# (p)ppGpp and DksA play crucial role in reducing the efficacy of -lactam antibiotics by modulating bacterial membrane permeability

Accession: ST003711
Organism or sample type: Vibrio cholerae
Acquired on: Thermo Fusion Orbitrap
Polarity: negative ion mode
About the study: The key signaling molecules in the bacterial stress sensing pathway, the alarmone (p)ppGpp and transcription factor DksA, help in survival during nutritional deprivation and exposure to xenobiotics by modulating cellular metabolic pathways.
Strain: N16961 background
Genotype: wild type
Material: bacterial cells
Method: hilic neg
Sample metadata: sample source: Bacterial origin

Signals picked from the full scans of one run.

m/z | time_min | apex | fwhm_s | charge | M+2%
243.1603 | 1.35 | 2.6e4 | 9 | - | -
488.2551 | 1.35 | 2.4e4 | 5 | - | -
468.2372 | 1.35 | 2.2e4 | 7 | - | -
411.3231 | 1.35 | 2.0e4 | 7 | - | -
313.1294 | 1.35 | 2.0e4 | 7 | - | -
621.5218 | 1.35 | 1.9e4 | 9 | 1 | -
536.2400 | 1.35 | 1.5e4 | 7 | - | -
261.1345 | 1.35 | 1.2e4 | 11 | - | -
818.5191 | 1.35 | 7.5e3 | 7 | - | -
649.5531 | 1.38 | 5.4e4 | 11 | 1 | -
232.9755 | 1.38 | 4.6e4 | 16 | - | -
161.0818 | 1.38 | 4.2e4 | 9 | - | -
224.1657 | 1.38 | 3.4e4 | 7 | - | -
613.2656 | 1.38 | 2.8e4 | 7 | 2 | -
772.4539 | 1.38 | 2.8e4 | 11 | 1 | -
245.0603 | 1.38 | 2.7e4 | 9 | - | -
99.0450 | 1.38 | 2.3e4 | 21 | - | -
784.4540 | 1.38 | 1.8e4 | 12 | - | -
199.0725 | 1.38 | 1.4e4 | 9 | - | -
770.4964 | 1.38 | 1.3e4 | 11 | - | -
158.0822 | 1.38 | 1.2e4 | 18 | - | -
157.0504 | 1.38 | 1.2e4 | 14 | - | -
74.0245 | 1.38 | 7.5e3 | 21 | - | -
143.0348 | 1.38 | 7.4e3 | 27 | - | -
758.4386 | 1.38 | 5.7e3 | 7 | - | -
243.1715 | 1.41 | 5.3e4 | 12 | - | -
762.4252 | 1.41 | 4.6e4 | 7 | 1 | 34
575.2871 | 1.41 | 2.3e4 | 9 | - | -
788.4410 | 1.41 | 1.9e4 | 5 | - | -
526.2111 | 1.41 | 1.9e4 | 7 | - | -
760.4544 | 1.41 | 1.6e4 | 20 | 1 | -
600.3902 | 1.41 | 1.6e4 | 7 | - | -
271.1665 | 1.41 | 1.4e4 | 12 | - | -
130.0872 | 1.41 | 1.1e4 | 27 | - | -
188.0928 | 1.41 | 9.3e3 | 12 | - | -
342.0879 | 1.41 | 8.6e3 | 12 | - | -
489.3031 | 1.41 | 8.1e3 | 11 | - | -
462.2612 | 1.44 | 4.6e4 | 9 | - | -
649.7135 | 1.44 | 4.1e4 | 11 | 2 | -
134.0471 | 1.44 | 3.9e4 | 25 | - | -
374.2219 | 1.44 | 3.5e4 | 12 | - | -
95.0249 | 1.44 | 2.9e4 | 11 | - | -
202.9874 | 1.44 | 2.6e4 | 16 | - | -
487.3060 | 1.44 | 2.5e4 | 11 | - | -
201.0255 | 1.44 | 2.4e4 | 18 | - | -
356.1036 | 1.44 | 1.6e4 | 14 | - | -
91.0035 | 1.44 | 1.4e4 | 23 | - | -
404.0949 | 1.44 | 1.4e4 | 9 | - | -
185.0091 | 1.44 | 1.4e4 | 14 | - | -
187.9418 | 1.44 | 1.3e4 | 7 | - | -
171.0661 | 1.44 | 1.1e4 | 20 | - | -
285.1822 | 1.44 | 1.1e4 | 16 | - | -
158.9950 | 1.44 | 1.1e4 | 18 | - | -
645.4509 | 1.44 | 9.1e3 | 19 | - | -
376.2188 | 1.44 | 8.9e3 | 9 | - | -
218.9598 | 1.44 | 6.8e3 | 14 | - | -
116.0715 | 1.44 | 6.7e3 | 27 | - | -
88.0038 | 1.44 | 6.4e3 | 32 | - | -
190.0544 | 1.44 | 6.4e3 | 7 | - | -
671.4662 | 1.44 | 6.0e3 | 18 | - | -
124.0014 | 1.44 | 5.0e3 | 11 | - | -
88.0402 | 1.44 | 5.0e3 | 19 | - | -
143.9155 | 1.47 | 3.6e4 | 11 | - | -
112.9879 | 1.47 | 3.1e4 | 16 | - | -
112.9854 | 1.47 | 2.7e4 | 18 | - | -
234.9759 | 1.47 | 2.3e4 | 20 | - | -
106.0409 | 1.47 | 2.0e4 | 27 | - | -
179.0381 | 1.47 | 1.8e4 | 19 | - | -
170.9700 | 1.47 | 1.7e4 | 11 | - | -
176.0386 | 1.47 | 1.3e4 | 25 | - | -
162.9381 | 1.47 | 1.3e4 | 12 | - | -
135.9023 | 1.47 | 1.2e4 | 14 | - | -
261.1377 | 1.47 | 1.1e4 | 11 | - | -
700.9886 | 1.47 | 1.1e4 | 18 | - | -
212.9807 | 1.47 | 9.2e3 | 7 | - | -
308.8067 | 1.47 | 8.6e3 | 9 | - | -
171.9468 | 1.47 | 8.2e3 | 11 | - | -
514.6735 | 1.47 | 7.5e3 | 7 | - | -
169.0117 | 1.47 | 7.3e3 | 9 | - | -
324.9138 | 1.47 | 6.8e3 | 9 | - | -
121.0395 | 1.47 | 6.3e3 | 21 | - | -
132.9463 | 1.50 | 4.5e4 | 27 | - | -
133.0505 | 1.50 | 3.6e4 | 12 | - | -
137.0243 | 1.50 | 3.3e4 | 14 | - | -
99.9256 | 1.50 | 3.2e4 | 19 | - | -
120.9276 | 1.50 | 1.9e4 | 14 | - | -
184.9857 | 1.50 | 1.5e4 | 12 | - | -
660.9577 | 1.50 | 1.2e4 | 19 | - | -
109.0406 | 1.50 | 1.1e4 | 43 | - | -
296.0824 | 1.50 | 1.1e4 | 14 | - | -
310.8040 | 1.50 | 9.5e3 | 9 | - | -
391.0212 | 1.50 | 9.3e3 | 37 | - | -
167.8775 | 1.50 | 8.5e3 | 27 | - | -
236.9714 | 1.50 | 8.4e3 | 14 | - | -
162.0784 | 1.50 | 7.6e3 | 11 | - | -
384.7365 | 1.50 | 7.6e3 | 11 | - | -
225.1861 | 1.50 | 7.1e3 | 23 | - | -
186.9340 | 1.50 | 7.0e3 | 9 | - | -
346.9284 | 1.50 | 7.0e3 | 21 | - | -
314.8850 | 1.50 | 6.8e3 | 9 | - | -
248.9734 | 1.50 | 6.4e3 | 21 | - | -
134.8659 | 1.50 | 6.4e3 | 21 | - | -
247.9558 | 1.50 | 6.1e3 | 7 | - | -
124.0402 | 1.50 | 5.9e3 | 20 | - | -
272.8300 | 1.50 | 5.4e3 | 9 | - | -
157.9941 | 1.53 | 4.3e4 | 39 | - | -
118.9181 | 1.53 | 3.9e4 | 23 | - | -
160.9412 | 1.53 | 3.8e4 | 12 | - | -
686.9732 | 1.53 | 2.7e4 | 18 | 1 | -
87.0450 | 1.53 | 2.0e4 | 35 | - | -
174.0230 | 1.53 | 2.0e4 | 19 | - | -
118.9267 | 1.53 | 1.6e4 | 21 | - | -
131.0348 | 1.53 | 1.6e4 | 18 | - | -
116.9723 | 1.53 | 1.6e4 | 18 | - | -
492.1811 | 1.53 | 1.5e4 | 11 | - | -
134.9432 | 1.53 | 1.5e4 | 23 | - | -
273.9788 | 1.53 | 1.3e4 | 9 | - | -
119.0168 | 1.53 | 1.3e4 | 23 | - | -
135.9708 | 1.53 | 1.1e4 | 23 | - | -
245.0458 | 1.53 | 1.0e4 | 12 | - | -
190.8611 | 1.53 | 9.3e3 | 11 | - | -
71.0500 | 1.53 | 8.2e3 | 7 | - | -
500.6585 | 1.53 | 7.6e3 | 12 | - | -
227.0050 | 1.53 | 7.5e3 | 27 | - | -
123.9019 | 1.53 | 7.3e3 | 18 | - | -
276.8249 | 1.53 | 7.0e3 | 9 | - | -
845.6590 | 1.53 | 6.8e3 | 9 | - | -
96.0089 | 1.53 | 6.2e3 | 30 | - | -
93.0344 | 1.53 | 6.2e3 | 14 | - | -
673.4635 | 1.56 | 3.2e4 | 23 | 2 | -
102.9567 | 1.56 | 1.8e4 | 14 | - | -
213.8798 | 1.56 | 1.1e4 | 14 | - | -
290.8405 | 1.56 | 1.0e4 | 18 | - | -
220.9989 | 1.56 | 9.1e3 | 9 | - | -
317.0992 | 1.56 | 8.8e3 | 11 | - | -
280.8117 | 1.56 | 8.3e3 | 7 | - | -
292.8376 | 1.56 | 8.0e3 | 11 | - | -
177.9030 | 1.56 | 6.6e3 | 9 | - | -
282.8089 | 1.56 | 6.5e3 | 9 | - | -
146.9646 | 1.56 | 6.2e3 | 7 | - | -
376.7993 | 1.56 | 5.2e3 | 7 | - | -
155.0016 | 1.59 | 3.9e4 | 41 | - | -
96.9696 | 1.59 | 3.5e4 | 19 | - | -
241.0831 | 1.59 | 3.2e4 | 11 | - | -
135.9208 | 1.59 | 2.7e4 | 14 | - | -
138.0559 | 1.59 | 1.6e4 | 11 | - | -
270.9554 | 1.59 | 1.5e4 | 16 | - | -
98.9667 | 1.59 | 1.2e4 | 18 | - | -
160.9354 | 1.59 | 1.1e4 | 16 | - | -
287.0887 | 1.59 | 1.1e4 | 7 | - | -
119.9074 | 1.59 | 9.6e3 | 12 | - | -
268.7932 | 1.59 | 9.2e3 | 11 | - | -
137.9178 | 1.59 | 8.6e3 | 12 | - | -
246.9918 | 1.59 | 8.3e3 | 7 | - | -
169.8771 | 1.59 | 6.9e3 | 11 | - | -
257.2399 | 1.59 | 6.6e3 | 23 | - | -
382.8865 | 1.59 | 5.7e3 | 32 | - | -
177.0418 | 1.59 | 5.7e3 | 16 | - | -
259.8164 | 1.62 | 3.9e4 | 7 | - | -
119.9468 | 1.62 | 2.6e4 | 11 | - | -
554.4947 | 1.62 | 2.5e4 | 9 | - | -
464.5883 | 1.62 | 2.2e4 | 9 | - | -
466.5853 | 1.62 | 2.1e4 | 9 | - | -
542.5155 | 1.62 | 1.9e4 | 7 | - | -
540.5181 | 1.62 | 1.8e4 | 9 | - | -
201.8020 | 1.62 | 1.7e4 | 7 | - | -
486.5541 | 1.62 | 1.7e4 | 9 | - | -
538.5208 | 1.62 | 1.6e4 | 9 | - | -
688.3837 | 1.62 | 1.3e4 | 7 | - | -
616.4481 | 1.62 | 1.3e4 | 7 | - | -
690.3809 | 1.62 | 1.3e4 | 11 | - | -
614.4510 | 1.62 | 1.2e4 | 9 | - | -
301.1043 | 1.62 | 1.2e4 | 12 | - | -
708.3522 | 1.62 | 1.1e4 | 7 | - | -
261.8926 | 1.62 | 9.7e3 | 9 | - | -
618.4452 | 1.62 | 9.3e3 | 7 | - | -
154.8686 | 1.62 | 9.1e3 | 11 | - | -
692.3777 | 1.62 | 7.9e3 | 11 | - | -
780.2875 | 1.62 | 6.5e3 | 11 | - | -
406.9495 | 1.62 | 6.4e3 | 19 | - | -
316.7230 | 1.64 | 5.0e4 | 9 | - | -
336.6916 | 1.64 | 4.4e4 | 9 | - | -
484.5567 | 1.64 | 4.3e4 | 9 | - | -
480.5622 | 1.64 | 4.2e4 | 9 | - | -
556.4920 | 1.64 | 3.9e4 | 9 | - | -
318.7201 | 1.64 | 3.9e4 | 9 | - | -
314.7259 | 1.64 | 3.2e4 | 9 | - | -
410.6241 | 1.64 | 3.2e4 | 7 | - | -
558.4893 | 1.64 | 2.7e4 | 9 | - | -
242.7904 | 1.64 | 2.7e4 | 11 | - | -
114.9339 | 1.64 | 2.6e4 | 21 | - | -
404.6325 | 1.64 | 2.5e4 | 7 | - | -
262.7588 | 1.64 | 2.3e4 | 9 | - | -
630.4249 | 1.64 | 2.3e4 | 9 | - | -
240.7932 | 1.64 | 2.2e4 | 9 | - | -
390.6555 | 1.64 | 2.0e4 | 9 | - | -
157.0141 | 1.64 | 1.8e4 | 9 | - | -
560.4865 | 1.64 | 1.7e4 | 9 | - | -
392.6529 | 1.64 | 1.7e4 | 12 | - | -
632.4222 | 1.64 | 1.7e4 | 9 | - | -
320.7174 | 1.64 | 1.5e4 | 9 | - | -
181.0506 | 1.64 | 1.5e4 | 41 | - | -
478.5650 | 1.64 | 1.4e4 | 9 | - | -
704.3577 | 1.64 | 1.4e4 | 11 | - | -
706.3546 | 1.64 | 1.4e4 | 11 | - | -
634.4193 | 1.64 | 1.3e4 | 9 | - | -
134.8647 | 1.64 | 1.2e4 | 37 | - | -
628.4274 | 1.64 | 1.1e4 | 14 | - | -
244.7875 | 1.64 | 1.1e4 | 11 | - | -
300.7490 | 1.64 | 8.2e3 | 11 | - | -
394.6501 | 1.64 | 8.0e3 | 9 | - | -
188.0564 | 1.64 | 7.5e3 | 16 | - | -
244.9825 | 1.64 | 7.4e3 | 27 | - | -
699.4794 | 1.64 | 6.7e3 | 18 | - | -
812.3392 | 1.64 | 6.7e3 | 14 | - | -
164.8361 | 1.67 | 4.4e4 | 30 | - | -
113.0242 | 1.67 | 3.9e4 | 20 | - | -
100.9334 | 1.67 | 3.6e4 | 19 | - | -
222.9681 | 1.67 | 3.6e4 | 11 | - | -
166.8348 | 1.67 | 3.1e4 | 11 | - | -
332.0592 | 1.67 | 3.1e4 | 21 | - | -
186.8285 | 1.67 | 2.7e4 | 12 | - | -
736.4098 | 1.67 | 2.5e4 | 27 | 1 | 41
208.9347 | 1.67 | 2.5e4 | 14 | - | -
166.9836 | 1.67 | 2.4e4 | 23 | - | -
164.8379 | 1.67 | 2.3e4 | 12 | - | -
144.9233 | 1.67 | 2.3e4 | 19 | - | -
166.8365 | 1.67 | 2.0e4 | 14 | - | -
96.9219 | 1.67 | 1.7e4 | 20 | - | -
202.9604 | 1.67 | 1.6e4 | 16 | - | -
166.8605 | 1.67 | 1.4e4 | 14 | - | -
168.8575 | 1.67 | 1.3e4 | 11 | - | -
138.8899 | 1.67 | 1.2e4 | 18 | - | -
168.8319 | 1.67 | 1.2e4 | 14 | - | -
170.9968 | 1.67 | 1.2e4 | 12 | - | -
659.5141 | 1.67 | 1.1e4 | 7 | - | -
161.8422 | 1.67 | 1.1e4 | 21 | - | -
312.1722 | 1.67 | 1.0e4 | 43 | - | -
210.9316 | 1.67 | 1.0e4 | 12 | - | -
334.0561 | 1.67 | 1.0e4 | 21 | - | -
221.9707 | 1.67 | 9.6e3 | 18 | - | -
335.0767 | 1.67 | 9.2e3 | 14 | - | -
116.9207 | 1.67 | 8.7e3 | 18 | - | -
348.9254 | 1.67 | 6.4e3 | 18 | - | -
234.0984 | 1.67 | 6.3e3 | 12 | - | -
110.8998 | 1.70 | 5.3e4 | 48 | - | -
112.8969 | 1.70 | 4.6e4 | 48 | - | -
111.0086 | 1.70 | 3.2e4 | 18 | - | -
136.8928 | 1.70 | 2.8e4 | 21 | - | -
132.9233 | 1.70 | 1.1e4 | 14 | - | -
158.8466 | 1.70 | 9.5e3 | 18 | - | -
114.8940 | 1.70 | 9.4e3 | 12 | - | -
160.8436 | 1.70 | 8.3e3 | 34 | - | -
186.1136 | 1.70 | 6.5e3 | 11 | - | -
144.8696 | 1.73 | 2.9e4 | 21 | - | -
146.8666 | 1.73 | 2.7e4 | 28 | - | -
161.0091 | 1.73 | 2.3e4 | 32 | - | -
718.5404 | 1.73 | 1.2e4 | 28 | 1 | -
159.9391 | 1.73 | 1.2e4 | 23 | - | -
148.8637 | 1.73 | 8.0e3 | 16 | - | -
173.0042 | 1.73 | 6.9e3 | 25 | - | -
132.8862 | 1.73 | 6.7e3 | 12 | - | -
178.8429 | 1.73 | 6.0e3 | 11 | - | -
483.9190 | 1.76 | 6.3e3 | 11 | - | -
844.3173 | 1.79 | 1.9e4 | 36 | - | -
308.2364 | 1.79 | 1.8e4 | 11 | - | -
146.9965 | 1.79 | 9.0e3 | 12 | - | -
176.8433 | 1.79 | 6.6e3 | 12 | - | -
166.0509 | 1.82 | 3.2e4 | 16 | - | -
300.1931 | 1.82 | 8.2e3 | 28 | - | -
846.3144 | 1.85 | 1.3e4 | 36 | - | -
952.2405 | 1.85 | 7.4e3 | 11 | - | -
847.6451 | 1.85 | 7.4e3 | 12 | 3 | -
842.7391 | 1.88 | 2.0e4 | 32 | 2 | -
843.6516 | 1.88 | 1.6e4 | 36 | - | -
700.9777 | 1.88 | 1.2e4 | 32 | - | -
842.9855 | 1.91 | 2.0e4 | 36 | - | -
701.6441 | 1.91 | 1.7e4 | 34 | - | -
985.6595 | 1.91 | 1.1e4 | 18 | - | -
950.9915 | 1.91 | 9.5e3 | 18 | - | -
163.9021 | 1.94 | 1.5e4 | 37 | - | -
764.0070 | 1.94 | 1.4e4 | 25 | - | -
703.6411 | 1.94 | 1.2e4 | 32 | - | -
948.2474 | 1.94 | 1.1e4 | 16 | - | -
216.9055 | 1.97 | 2.0e4 | 36 | - | -
845.6485 | 1.97 | 1.8e4 | 34 | - | -
949.7445 | 1.97 | 1.7e4 | 32 | - | -
728.6715 | 1.97 | 1.6e4 | 27 | - | -
843.7379 | 1.97 | 1.5e4 | 36 | 2 | -
987.6566 | 1.97 | 1.3e4 | 30 | - | -
890.0116 | 1.97 | 1.3e4 | 27 | - | -
981.3456 | 2.00 | 4.6e4 | 25 | - | -
412.2189 | 2.00 | 4.6e4 | 32 | - | -
411.2252 | 2.00 | 3.2e4 | 32 | - | -
659.9975 | 2.00 | 3.0e4 | 27 | - | -
137.0355 | 2.00 | 2.5e4 | 34 | - | -
480.3099 | 2.00 | 1.7e4 | 11 | - | -
161.9051 | 2.00 | 1.5e4 | 36 | - | -
986.9910 | 2.00 | 1.3e4 | 34 | - | -
587.3298 | 2.00 | 1.1e4 | 25 | - | -
674.3369 | 2.00 | 1.0e4 | 20 | - | -
799.3424 | 2.00 | 8.5e3 | 18 | - | -
339.2001 | 2.03 | 5.0e4 | 18 | - | -
657.3350 | 2.03 | 1.9e4 | 23 | - | -
702.9753 | 2.03 | 1.8e4 | 34 | - | -
932.2605 | 2.03 | 1.7e4 | 18 | - | -
876.7606 | 2.03 | 1.5e4 | 20 | - | -
702.3096 | 2.03 | 1.5e4 | 36 | - | -
846.9795 | 2.03 | 1.4e4 | 36 | - | -
930.7626 | 2.03 | 1.3e4 | 27 | - | -
326.1879 | 2.03 | 1.3e4 | 39 | - | -
841.7411 | 2.03 | 1.2e4 | 34 | 2 | -
483.3200 | 2.03 | 1.2e4 | 20 | - | -
258.0469 | 2.03 | 8.9e3 | 14 | - | -
942.5156 | 2.06 | 2.7e4 | 20 | 2 | -
552.6597 | 2.06 | 2.6e4 | 25 | - | -
658.0006 | 2.06 | 2.6e4 | 25 | - | -
844.9828 | 2.06 | 2.2e4 | 36 | - | -
977.3513 | 2.06 | 1.9e4 | 20 | - | -
892.0085 | 2.06 | 1.7e4 | 27 | 2 | -
464.3207 | 2.06 | 1.5e4 | 25 | - | -
945.7603 | 2.06 | 1.3e4 | 25 | 1 | -
586.6636 | 2.06 | 1.1e4 | 18 | - | -
790.6479 | 2.06 | 8.3e3 | 28 | - | -
903.7607 | 2.06 | 7.2e3 | 16 | - | -
837.7573 | 2.09 | 2.2e4 | 25 | - | -
748.3358 | 2.09 | 1.5e4 | 23 | - | -
981.6785 | 2.09 | 1.4e4 | 21 | - | -
413.9805 | 2.09 | 8.3e3 | 20 | - | -
783.6719 | 2.12 | 3.7e4 | 21 | - | -
659.3319 | 2.12 | 3.7e4 | 25 | - | -
553.3256 | 2.12 | 3.0e4 | 21 | - | -
496.9938 | 2.12 | 2.3e4 | 21 | - | -
444.6561 | 2.12 | 2.0e4 | 21 | - | -
384.4833 | 2.12 | 2.0e4 | 20 | - | -
678.9969 | 2.12 | 2.0e4 | 23 | - | -
890.5109 | 2.12 | 2.0e4 | 21 | 2 | -
876.0047 | 2.12 | 1.8e4 | 25 | - | -
553.9909 | 2.12 | 1.8e4 | 25 | - | -
943.3471 | 2.12 | 1.6e4 | 21 | - | -
768.6671 | 2.12 | 1.6e4 | 28 | - | -
984.0083 | 2.12 | 1.6e4 | 23 | - | -
110.9167 | 2.12 | 1.5e4 | 25 | - | -
332.4785 | 2.12 | 1.4e4 | 18 | - | -
443.9906 | 2.12 | 1.3e4 | 20 | - | -
550.6628 | 2.12 | 1.3e4 | 28 | - | -
699.3269 | 2.12 | 1.1e4 | 16 | - | -
643.6614 | 2.12 | 1.1e4 | 27 | - | -
339.9476 | 2.12 | 1.0e4 | 34 | - | -
929.7642 | 2.12 | 9.3e3 | 23 | 2 | -
978.6832 | 2.15 | 4.9e4 | 21 | - | -
500.3222 | 2.15 | 3.5e4 | 21 | - | -
481.3230 | 2.15 | 3.3e4 | 21 | - | -
765.3385 | 2.15 | 3.1e4 | 23 | - | -
840.6693 | 2.15 | 3.1e4 | 25 | 3 | -
982.6772 | 2.15 | 3.0e4 | 25 | - | -
766.0039 | 2.15 | 2.9e4 | 23 | - | -
730.0031 | 2.15 | 2.9e4 | 23 | 1 | 93
834.0129 | 2.15 | 2.8e4 | 23 | - | -
800.6739 | 2.15 | 2.7e4 | 18 | - | -
660.6633 | 2.15 | 2.7e4 | 25 | - | -
978.0175 | 2.15 | 2.7e4 | 25 | 1 | -
675.6683 | 2.15 | 2.6e4 | 23 | - | -
500.9879 | 2.15 | 2.5e4 | 23 | - | -
516.6586 | 2.15 | 2.3e4 | 23 | 3 | -
551.3284 | 2.15 | 2.2e4 | 21 | - | -
408.9878 | 2.15 | 2.1e4 | 25 | - | -
445.3219 | 2.15 | 2.1e4 | 23 | - | -
875.3389 | 2.15 | 2.1e4 | 25 | - | -
479.9917 | 2.15 | 2.1e4 | 25 | - | -
641.6642 | 2.15 | 2.1e4 | 27 | - | -
928.3427 | 2.15 | 2.1e4 | 16 | - | -
768.0015 | 2.15 | 2.0e4 | 27 | - | -
698.6612 | 2.15 | 2.0e4 | 23 | - | -
946.2587 | 2.15 | 1.9e4 | 16 | 1 | -
661.3288 | 2.15 | 1.9e4 | 23 | - | -
466.9837 | 2.15 | 1.8e4 | 23 | - | -
732.6654 | 2.15 | 1.8e4 | 18 | - | -
945.3453 | 2.15 | 1.8e4 | 23 | - | -
276.4797 | 2.15 | 1.8e4 | 23 | - | -
604.9974 | 2.15 | 1.6e4 | 25 | - | -
800.0086 | 2.15 | 1.6e4 | 20 | - | -
428.3196 | 2.15 | 1.6e4 | 11 | - | -
819.6730 | 2.15 | 1.6e4 | 21 | - | -
944.6795 | 2.15 | 1.6e4 | 23 | - | -
877.7589 | 2.15 | 1.6e4 | 27 | 2 | -
925.6800 | 2.15 | 1.6e4 | 28 | - | -
941.5166 | 2.15 | 1.5e4 | 23 | - | -
515.3271 | 2.15 | 1.5e4 | 27 | - | -
821.0049 | 2.15 | 1.5e4 | 11 | - | -
820.3392 | 2.15 | 1.5e4 | 12 | - | -
929.0096 | 2.15 | 1.5e4 | 20 | - | -
589.3264 | 2.15 | 1.5e4 | 28 | - | -
381.4876 | 2.15 | 1.5e4 | 20 | - | -
679.6623 | 2.15 | 1.4e4 | 25 | - | -
834.5119 | 2.15 | 1.4e4 | 16 | - | -
642.9959 | 2.15 | 1.3e4 | 28 | - | -
747.6709 | 2.15 | 1.2e4 | 20 | - | -
950.2439 | 2.15 | 1.1e4 | 34 | 2 | -
842.3201 | 2.15 | 1.1e4 | 32 | - | -
